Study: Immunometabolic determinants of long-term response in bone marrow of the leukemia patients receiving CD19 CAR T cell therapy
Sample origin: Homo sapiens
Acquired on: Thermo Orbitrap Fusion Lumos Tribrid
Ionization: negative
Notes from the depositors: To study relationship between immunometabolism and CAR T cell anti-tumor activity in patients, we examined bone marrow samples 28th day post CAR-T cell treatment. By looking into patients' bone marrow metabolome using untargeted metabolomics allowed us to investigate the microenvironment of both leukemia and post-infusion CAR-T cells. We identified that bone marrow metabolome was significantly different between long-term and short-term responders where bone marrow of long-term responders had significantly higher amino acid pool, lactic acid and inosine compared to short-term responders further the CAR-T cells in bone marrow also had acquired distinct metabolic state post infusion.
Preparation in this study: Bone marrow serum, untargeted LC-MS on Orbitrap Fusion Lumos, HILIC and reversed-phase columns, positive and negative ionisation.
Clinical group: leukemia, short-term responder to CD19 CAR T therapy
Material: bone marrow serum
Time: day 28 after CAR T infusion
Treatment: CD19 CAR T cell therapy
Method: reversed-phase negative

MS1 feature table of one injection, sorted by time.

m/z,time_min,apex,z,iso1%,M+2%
531.0472,11.53,3.6e5,-,-,-
645.0202,11.53,3.2e5,-,-,-
675.0460,11.55,3.9e5,-,-,-
286.9761,11.56,5.1e5,-,-,-
283.1087,11.58,1.1e6,-,-,-
581.2409,11.58,6.6e5,-,-,-
573.0379,11.58,3.1e5,-,-,-
621.0386,11.59,3.4e5,-,-,-
599.0154,11.60,3.5e5,-,-,-
465.0548,11.60,3.2e5,-,-,-
180.9894,11.60,2.8e5,-,-,-
134.8946,11.61,1.4e6,-,-,-
561.4142,11.61,9.1e5,-,-,-
559.4732,11.61,5.7e5,-,-,-
157.0507,11.61,4.2e5,-,-,-
525.0558,11.61,3.4e5,-,-,-
609.0183,11.61,3.0e5,-,-,-
563.4317,11.62,1.3e6,-,-,-
573.4525,11.62,1.3e6,1,36,-
475.3791,11.62,1.2e6,-,-,-
453.3953,11.62,1.0e6,-,-,-
589.4469,11.62,4.5e5,-,-,-
616.4645,11.62,2.9e5,-,-,-
403.3068,11.63,1.5e6,-,-,-
393.2778,11.63,1.2e6,-,-,-
499.3795,11.63,1.0e6,-,-,-
461.3641,11.63,4.6e5,-,-,-
467.3745,11.63,4.0e5,-,-,-
613.4455,11.63,3.7e5,-,-,-
577.4824,11.63,3.5e5,-,-,-
557.4576,11.65,7.2e5,-,-,-
359.2076,11.65,5.9e5,-,-,-
437.3640,11.65,3.8e5,-,-,-
572.9990,11.65,3.1e5,-,-,-
671.0350,11.65,3.0e5,-,-,-
435.3484,11.66,8.2e5,-,-,-
523.4367,11.66,5.2e5,-,-,-
273.1343,11.66,3.8e5,-,-,-
131.0350,11.66,3.2e5,-,-,-
259.0822,11.66,3.2e5,-,-,-
677.0265,11.66,2.7e5,-,-,-
567.4631,11.67,1.2e6,1,39,-
322.9772,11.67,4.0e5,-,-,-
437.1619,11.67,3.9e5,-,-,-
625.0504,11.67,3.1e5,-,-,-
525.0375,11.68,2.5e5,-,-,-
221.0040,11.69,2.9e5,-,-,-
320.9793,11.70,3.3e5,-,-,-
236.9793,11.70,3.0e5,-,-,-
575.0352,11.70,3.0e5,-,-,-
441.0366,11.70,2.9e5,-,-,-
443.0337,11.70,2.8e5,-,-,-
571.0225,11.71,3.3e5,-,-,-
368.9806,11.71,2.6e5,-,-,-
277.0100,11.71,2.6e5,-,-,-
609.0184,11.71,2.5e5,-,-,-
515.0337,11.71,2.3e5,-,-,-
216.9895,11.72,2.9e5,-,-,-
616.4648,11.73,3.0e5,-,-,-
424.0112,11.75,2.8e5,-,-,-
425.3641,11.76,1.0e6,-,-,-
441.3953,11.76,9.9e5,-,-,-
545.4213,11.76,9.7e5,-,-,-
280.9843,11.76,7.7e5,-,-,-
615.4612,11.76,7.3e5,-,-,-
675.0458,11.77,2.8e5,-,-,-
573.4526,11.80,1.2e6,1,46,-
451.3796,11.80,4.2e5,-,-,-
423.3851,11.80,3.4e5,-,-,-
132.9907,11.80,2.3e5,-,-,-
551.0156,11.81,3.9e5,-,-,-
162.9988,11.81,2.7e5,-,-,-
621.0384,11.82,2.6e5,-,-,-
709.0317,11.82,2.4e5,-,-,-
521.4211,11.83,1.2e6,-,-,-
390.9837,11.83,3.3e5,-,-,-
523.4361,11.83,3.0e5,-,-,-
539.4319,11.84,7.1e5,-,-,-
591.0284,11.85,4.0e5,-,-,-
224.9966,11.86,3.5e5,-,-,-
162.9824,11.86,2.7e5,-,-,-
541.0507,11.86,2.4e5,-,-,-
467.3745,11.87,7.1e5,-,-,-
465.3588,11.88,3.4e5,-,-,-
522.4247,11.89,4.5e5,-,-,-
623.0169,11.89,4.0e5,-,-,-
675.0463,11.89,3.9e5,-,-,-
635.0165,11.89,3.0e5,-,-,-
525.0559,11.90,2.9e5,-,-,-
322.9941,11.90,1.1e6,-,-,-
318.9825,11.90,8.4e5,-,-,-
503.4107,11.90,6.0e5,-,-,-
344.9795,11.90,5.9e5,-,-,-
304.9849,11.90,5.4e5,-,-,-
523.0404,11.90,3.9e5,-,-,-
356.9792,11.90,3.7e5,-,-,-
164.9969,11.90,3.6e5,-,-,-
503.0344,11.90,3.5e5,-,-,-
484.0117,11.90,3.0e5,-,-,-
537.0382,11.90,3.0e5,-,-,-
486.9835,11.90,3.0e5,-,-,-
320.9793,11.90,2.9e5,-,-,-
451.3797,11.91,4.2e5,-,-,-
263.0122,11.91,3.9e5,-,-,-
575.0537,11.91,3.7e5,-,-,-
645.0199,11.91,3.6e5,-,-,-
693.0367,11.91,3.6e5,-,-,-
255.0260,11.91,3.6e5,-,-,-
553.0319,11.91,3.4e5,-,-,-
691.0423,11.91,3.3e5,-,-,-
525.0375,11.91,3.2e5,-,-,-
449.0433,11.91,3.0e5,-,-,-
597.0559,11.91,2.9e5,-,-,-
134.8946,11.92,9.0e5,-,-,-
659.0361,11.92,4.4e5,-,-,-
547.4370,11.92,4.1e5,-,-,-
493.0496,11.92,3.2e5,-,-,-
158.9875,11.92,3.2e5,-,-,-
665.0422,11.92,3.0e5,-,-,-
368.9984,11.93,1.5e6,-,-,-
259.0009,11.93,1.4e6,-,-,-
336.9919,11.93,1.1e6,-,-,-
209.0040,11.93,1.0e6,-,-,-
266.8885,11.93,4.6e5,-,-,-
421.0295,11.93,4.2e5,-,-,-
579.0089,11.93,4.1e5,-,-,-
593.0250,11.93,3.8e5,-,-,-
212.9976,11.93,3.8e5,-,-,-
264.8907,11.93,3.7e5,-,-,-
639.0288,11.93,3.6e5,-,-,-
599.0151,11.93,3.6e5,-,-,-
142.9290,11.93,3.5e5,-,-,-
417.0365,11.93,3.5e5,-,-,-
253.0103,11.93,3.5e5,-,-,-
443.0335,11.93,3.4e5,-,-,-
319.0192,11.93,3.4e5,-,-,-
423.0267,11.93,3.3e5,-,-,-
671.0355,11.93,3.3e5,-,-,-
540.9931,11.93,3.1e5,-,-,-
709.0331,11.93,3.1e5,-,-,-
277.0100,11.93,3.1e5,-,-,-
401.0420,11.93,3.0e5,-,-,-
159.0663,11.93,3.0e5,-,-,-
243.0062,11.93,2.9e5,-,-,-
504.9932,11.93,2.9e5,-,-,-
679.0216,11.93,2.9e5,-,-,-
427.0401,11.93,2.9e5,-,-,-
395.0331,11.93,2.9e5,-,-,-
317.0232,11.93,2.9e5,-,-,-
581.0447,11.93,2.8e5,-,-,-
376.9857,11.94,9.9e5,-,-,-
267.0066,11.94,5.3e5,-,-,-
206.9884,11.94,4.2e5,-,-,-
441.0364,11.94,3.0e5,-,-,-
157.0506,11.94,2.9e5,-,-,-
523.4367,11.95,3.8e5,-,-,-
221.0040,11.96,2.9e5,-,-,-
557.4575,11.97,2.7e5,-,-,-
647.0517,11.98,3.5e5,-,-,-
531.0468,11.98,2.9e5,-,-,-
397.3689,11.99,7.1e5,-,-,-
551.0155,12.01,3.4e5,-,-,-
637.0123,12.01,2.9e5,-,-,-
477.3951,12.02,3.1e5,-,-,-
649.0323,12.03,3.0e5,-,-,-
639.0287,12.03,2.7e5,-,-,-
850.5602,12.03,2.4e5,-,-,-
270.9813,12.04,4.0e5,-,-,-
641.0455,12.05,2.4e5,-,-,-
665.0431,12.05,2.4e5,-,-,-
562.9958,12.05,2.2e5,-,-,-
553.0319,12.06,3.1e5,-,-,-
451.3797,12.06,2.9e5,-,-,-
545.0438,12.07,2.6e5,-,-,-
228.9939,12.07,2.4e5,-,-,-
575.0539,12.09,2.8e5,-,-,-
567.4629,12.09,2.7e5,-,-,-
452.9809,12.09,2.2e5,-,-,-
493.3900,12.11,5.5e5,-,-,-
435.9580,12.12,3.4e5,-,-,-
618.4803,12.13,4.1e5,-,-,-
322.9772,12.13,2.9e5,-,-,-
551.4679,12.13,2.2e5,-,-,-
635.0163,12.14,2.4e5,-,-,-
433.0484,12.15,2.4e5,-,-,-
611.0145,12.15,2.3e5,-,-,-
453.3953,12.16,3.0e5,-,-,-
102.9320,12.16,2.3e5,-,-,-
128.9285,12.16,2.2e5,-,-,-
591.4635,12.17,3.2e5,-,-,-
455.0335,12.18,2.3e5,-,-,-
537.0383,12.19,2.9e5,-,-,-
617.4767,12.20,1.2e6,-,-,-
573.4523,12.20,1.0e6,1,38,-
132.9907,12.20,3.0e5,-,-,-
641.0455,12.20,2.9e5,-,-,-
253.0103,12.20,2.9e5,-,-,-
401.0418,12.20,2.7e5,-,-,-
481.0497,12.20,2.4e5,-,-,-
308.9790,12.20,2.3e5,-,-,-
693.0375,12.21,3.3e5,-,-,-
605.0055,12.21,3.1e5,-,-,-
623.0166,12.21,3.0e5,-,-,-
625.0501,12.21,2.8e5,-,-,-
587.0363,12.21,2.7e5,-,-,-
671.0353,12.21,2.6e5,-,-,-
174.9988,12.21,2.5e5,-,-,-
375.0261,12.21,2.5e5,-,-,-
549.4526,12.22,6.1e5,-,-,-
679.0209,12.22,3.0e5,-,-,-
523.0403,12.22,2.9e5,-,-,-
493.0494,12.22,2.9e5,-,-,-
831.5947,12.22,2.7e5,-,-,-
484.0118,12.22,2.7e5,-,-,-
631.0418,12.22,2.6e5,-,-,-
285.0164,12.22,2.5e5,-,-,-
277.0099,12.23,2.3e5,-,-,-
312.8365,12.24,3.5e5,-,-,-
545.0437,12.24,2.8e5,-,-,-
320.9792,12.25,2.8e5,-,-,-
649.0320,12.26,2.5e5,-,-,-
308.8405,12.26,2.2e5,-,-,-
495.4057,12.27,4.0e5,-,-,-
411.3847,12.30,9.1e5,-,-,-
342.9827,12.30,8.1e5,-,-,-
551.4680,12.30,3.4e5,-,-,-
575.0351,12.30,2.6e5,-,-,-
277.1443,12.32,1.1e6,-,-,-
599.0154,12.32,3.2e5,-,-,-
224.9975,12.32,2.9e5,-,-,-
503.0340,12.32,2.7e5,-,-,-
488.0236,12.32,2.6e5,-,-,-
521.4214,12.32,2.4e5,-,-,-
575.4682,12.33,1.1e6,1,40,-
310.8386,12.33,4.8e5,-,-,-
423.0266,12.33,2.7e5,-,-,-
464.9807,12.33,2.6e5,-,-,-
441.0365,12.34,2.9e5,-,-,-
495.4420,12.34,2.8e5,-,-,-
142.9290,12.34,2.7e5,-,-,-
677.0264,12.35,3.9e5,-,-,-
637.0115,12.36,2.9e5,-,-,-
831.5952,12.36,2.8e5,-,-,-
456.0178,12.36,2.5e5,-,-,-
577.4835,12.38,5.9e5,-,-,-
433.0486,12.38,2.6e5,-,-,-
243.0062,12.38,2.1e5,-,-,-
176.9979,12.39,1.0e6,-,-,-
390.9832,12.39,3.3e5,-,-,-
263.0123,12.39,2.6e5,-,-,-
224.9968,12.40,3.3e5,-,-,-
689.0249,12.40,2.7e5,-,-,-
617.4772,12.41,3.5e5,-,-,-
363.0266,12.41,2.3e5,-,-,-
605.4068,12.43,6.8e5,-,-,-
375.0261,12.44,2.5e5,-,-,-
286.9761,12.45,7.8e5,-,-,-
215.0924,12.45,2.9e5,-,-,-
196.9844,12.45,2.8e5,-,-,-
307.0192,12.46,2.3e5,-,-,-
173.0030,12.47,3.8e5,-,-,-
561.3799,12.48,3.3e5,-,-,-
421.0294,12.48,3.2e5,-,-,-
310.9774,12.49,5.8e5,-,-,-
334.9771,12.50,3.3e5,-,-,-
621.0385,12.50,3.3e5,-,-,-
443.0336,12.50,3.1e5,-,-,-
852.5751,12.50,2.9e5,-,-,-
253.0103,12.50,2.9e5,-,-,-
540.3312,12.50,2.9e5,-,-,-
331.0203,12.51,3.0e5,-,-,-
593.0252,12.52,3.1e5,-,-,-
465.4315,12.55,4.2e5,-,-,-
233.0042,12.55,4.0e5,-,-,-
581.5264,12.56,4.2e5,-,-,-
741.0390,12.56,4.2e5,-,-,-
536.9997,12.56,3.4e5,-,-,-
575.0352,12.56,3.2e5,-,-,-
146.9875,12.57,6.8e5,-,-,-
579.4395,12.57,5.6e5,-,-,-
531.0467,12.57,3.5e5,-,-,-
538.0207,12.57,3.4e5,-,-,-
387.0072,12.58,8.1e5,-,-,-
737.0289,12.58,3.6e5,-,-,-
385.0296,12.58,3.0e5,-,-,-
221.0040,12.58,2.9e5,-,-,-
641.0461,12.59,3.9e5,-,-,-
523.0403,12.59,3.8e5,-,-,-
721.0307,12.59,3.6e5,-,-,-
569.0046,12.59,3.6e5,-,-,-
571.0413,12.60,3.5e5,-,-,-
453.0182,12.61,1.5e6,-,-,-
370.9780,12.62,5.3e5,-,-,-
631.0043,12.62,3.9e5,-,-,-
408.9925,12.63,1.3e6,-,-,-
392.9981,12.63,9.4e5,-,-,-
330.9820,12.63,5.7e5,-,-,-
647.0506,12.63,4.6e5,-,-,-
581.0448,12.63,4.5e5,-,-,-
200.9980,12.63,3.9e5,-,-,-
681.0381,12.63,3.9e5,-,-,-
389.0222,12.63,3.6e5,-,-,-
308.9980,12.64,1.2e6,-,-,-
447.0087,12.64,1.1e6,-,-,-
394.9952,12.64,9.9e5,-,-,-
388.9859,12.64,6.1e5,-,-,-
414.9839,12.64,5.9e5,-,-,-
485.0246,12.65,1.3e6,-,-,-
549.0380,12.65,6.6e5,-,-,-
671.0361,12.65,6.0e5,-,-,-
228.9902,12.65,5.5e5,-,-,-
641.0253,12.65,4.8e5,-,-,-
384.9927,12.66,1.2e6,-,-,-
372.9912,12.66,8.7e5,-,-,-
350.9889,12.66,8.6e5,-,-,-
589.0322,12.66,6.8e5,-,-,-
587.0362,12.66,4.9e5,-,-,-
657.0563,12.66,4.1e5,-,-,-
575.0356,12.66,3.8e5,-,-,-
516.0185,12.66,3.5e5,-,-,-
493.0121,12.67,1.3e6,-,-,-
436.9869,12.67,1.2e6,-,-,-
298.1565,12.67,1.2e6,-,-,-
415.0022,12.67,1.2e6,-,-,-
432.9930,12.67,1.1e6,-,-,-
477.0179,12.67,1.0e6,-,-,-
499.0210,12.67,9.7e5,-,-,-
444.9935,12.67,8.4e5,-,-,-
348.9916,12.67,8.3e5,-,-,-
352.9860,12.67,8.1e5,-,-,-
340.9848,12.67,7.0e5,-,-,-
621.0391,12.67,5.7e5,-,-,-
328.9856,12.67,5.2e5,-,-,-
394.9771,12.67,5.0e5,-,-,-
593.0255,12.67,4.3e5,-,-,-
386.9893,12.68,1.3e6,-,-,-
380.9976,12.68,1.2e6,-,-,-
475.0023,12.68,1.0e6,-,-,-
170.9875,12.68,1.0e6,-,-,-
425.0052,12.68,9.9e5,-,-,-
509.0062,12.68,9.9e5,-,-,-
549.0183,12.68,9.7e5,-,-,-
395.0137,12.68,9.1e5,-,-,-
326.9887,12.68,8.9e5,-,-,-
398.9894,12.68,8.8e5,-,-,-
599.0355,12.68,8.8e5,-,-,-
400.9868,12.68,8.6e5,-,-,-
469.0115,12.68,8.5e5,-,-,-
593.0445,12.68,7.3e5,-,-,-
362.9887,12.68,6.6e5,-,-,-
204.9893,12.68,6.2e5,-,-,-
404.9807,12.68,6.2e5,-,-,-
180.9895,12.68,6.0e5,-,-,-
134.8946,12.68,5.8e5,-,-,-
242.9874,12.68,5.0e5,-,-,-
597.0560,12.68,4.9e5,-,-,-
294.9825,12.68,4.7e5,-,-,-
306.9825,12.68,4.2e5,-,-,-
320.9790,12.68,3.9e5,-,-,-
311.0138,12.68,3.7e5,-,-,-
551.0335,12.69,1.4e6,-,-,-
461.0059,12.69,1.3e6,-,-,-
413.0051,12.69,1.2e6,-,-,-
567.0283,12.69,1.1e6,-,-,-
517.0310,12.69,9.7e5,-,-,-
446.9903,12.69,8.5e5,-,-,-
360.9916,12.69,7.6e5,-,-,-
422.9898,12.69,7.3e5,-,-,-
205.0092,12.69,3.9e5,-,-,-
173.0030,12.69,3.3e5,-,-,-
416.9994,12.70,1.5e6,-,-,-
478.9964,12.70,1.1e6,-,-,-
583.0400,12.70,1.1e6,-,-,-
611.0346,12.70,1.0e6,-,-,-
402.9841,12.70,1.0e6,-,-,-
437.0050,12.70,1.0e6,-,-,-
457.0116,12.70,9.5e5,-,-,-
426.9836,12.70,8.9e5,-,-,-
486.9837,12.70,8.6e5,-,-,-
366.9828,12.70,6.1e5,-,-,-
416.9809,12.70,4.6e5,-,-,-
208.9843,12.70,4.2e5,-,-,-
299.0138,12.70,4.1e5,-,-,-
685.0129,12.70,3.9e5,-,-,-
158.9875,12.70,3.1e5,-,-,-
513.0187,12.71,1.5e6,-,-,-
434.9903,12.71,1.4e6,-,-,-
452.9989,12.71,1.2e6,-,-,-
506.9903,12.71,8.6e5,-,-,-
364.9854,12.71,6.2e5,-,-,-
354.9831,12.72,7.2e5,-,-,-
454.9775,12.72,5.4e5,-,-,-
552.9931,12.72,4.4e5,-,-,-
461.0465,12.73,1.3e6,-,-,-
428.9994,12.73,1.2e6,-,-,-
464.9993,12.73,1.2e6,-,-,-
525.0187,12.73,1.2e6,-,-,-
382.9953,12.73,1.1e6,-,-,-
396.9923,12.73,1.0e6,-,-,-
575.0158,12.73,1.0e6,-,-,-
